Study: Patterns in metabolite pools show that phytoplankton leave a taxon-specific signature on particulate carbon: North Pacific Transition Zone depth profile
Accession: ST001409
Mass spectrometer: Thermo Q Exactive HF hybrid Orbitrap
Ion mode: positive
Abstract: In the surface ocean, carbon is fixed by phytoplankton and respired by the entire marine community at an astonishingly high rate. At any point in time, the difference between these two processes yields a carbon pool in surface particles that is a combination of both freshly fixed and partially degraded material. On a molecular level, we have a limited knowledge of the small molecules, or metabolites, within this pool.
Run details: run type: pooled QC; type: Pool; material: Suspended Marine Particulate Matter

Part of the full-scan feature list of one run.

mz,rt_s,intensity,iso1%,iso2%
218.129,162,2.5e4,-,-
429.279,163,1.5e5,-,-
358.234,163,3.9e4,-,-
302.139,163,3.4e4,-,-
341.919,163,3.2e4,-,-
449.265,163,3.0e4,-,-
151.012,164,1.5e5,-,-
400.992,164,1.1e5,-,-
237.946,164,6.5e4,-,-
350.612,164,3.4e4,-,-
212.895,164,3.3e4,-,-
239.944,164,5.7e4,-,-
240.179,164,4.2e4,-,-
336.326,164,3.0e4,-,-
384.978,165,9.8e4,-,-
381.238,165,5.6e4,-,-
286.213,165,4.3e4,-,-
149.107,165,3.2e4,-,-
362.068,165,2.8e4,-,-
297.050,166,1.3e5,-,-
357.968,166,9.7e4,-,-
119.086,166,4.5e4,-,-
288.207,166,4.4e4,-,-
302.223,166,4.2e4,-,-
324.077,166,4.1e4,-,-
140.071,166,2.7e4,-,-
458.883,167,7.4e4,-,-
339.264,167,6.0e4,-,-
107.086,167,3.1e4,-,-
342.218,167,2.9e4,-,-
189.002,167,2.7e4,-,-
93.041,167,2.6e4,-,-
506.039,167,2.6e4,-,-
284.197,168,1.3e5,-,-
315.043,169,5.1e4,-,-
106.053,169,3.2e4,-,-
145.979,170,9.7e4,-,-
144.077,170,3.0e4,-,-
97.065,170,3.0e4,-,-
143.154,171,4.7e4,-,-
283.165,171,3.8e4,-,-
370.821,171,3.5e4,-,-
223.896,171,3.2e4,-,-
310.830,172,2.8e4,-,-
262.144,172,2.7e4,-,-
172.153,173,2.8e4,-,-
373.962,174,4.1e4,-,-
169.108,174,2.8e4,-,-
239.149,174,2.6e4,-,-
227.533,174,3.3e4,-,-
168.096,175,7.5e4,-,-
226.180,175,4.0e4,-,-
124.112,175,3.9e4,-,-
145.097,175,3.1e4,-,-
717.127,175,2.9e4,-,-
220.133,175,2.9e4,-,-
147.977,176,4.8e4,-,-
135.092,176,3.6e4,-,-
121.076,176,3.4e4,-,-
177.077,176,3.3e4,-,-
657.753,176,3.2e4,-,-
488.844,177,4.5e4,-,-
110.080,177,3.5e4,-,-
199.144,177,3.1e4,-,-
126.078,178,8.5e4,-,-
456.885,178,8.3e4,-,-
199.181,178,4.5e4,-,-
152.071,178,3.8e4,-,-
547.815,178,3.3e4,-,-
165.139,178,3.3e4,-,-
192.139,179,3.3e4,-,-
164.093,179,3.2e4,-,-
242.284,179,3.0e4,-,-
223.895,179,2.9e4,-,-
111.075,179,2.8e4,-,-
100.059,180,4.2e4,-,-
180.159,180,4.0e4,-,-
158.081,180,3.5e4,-,-
284.295,180,3.3e4,-,-
150.091,181,3.8e4,-,-
261.160,181,3.7e4,-,-
106.053,181,3.5e4,-,-
188.118,181,2.8e4,-,-
233.140,181,2.7e4,-,-
277.935,181,2.7e4,-,-
195.081,182,1.5e5,-,-
366.823,182,3.9e4,-,-
262.144,182,3.7e4,-,-
183.113,182,3.6e4,-,-
197.122,182,3.3e4,-,-
367.952,182,3.1e4,-,-
301.176,182,2.7e4,-,-
114.055,183,4.3e4,-,-
138.091,183,3.8e4,-,-
126.086,183,3.7e4,-,-
302.139,184,3.0e4,-,-
152.107,184,3.0e4,-,-
280.170,185,2.7e4,-,-
421.233,185,3.5e4,-,-
506.040,185,3.4e4,-,-
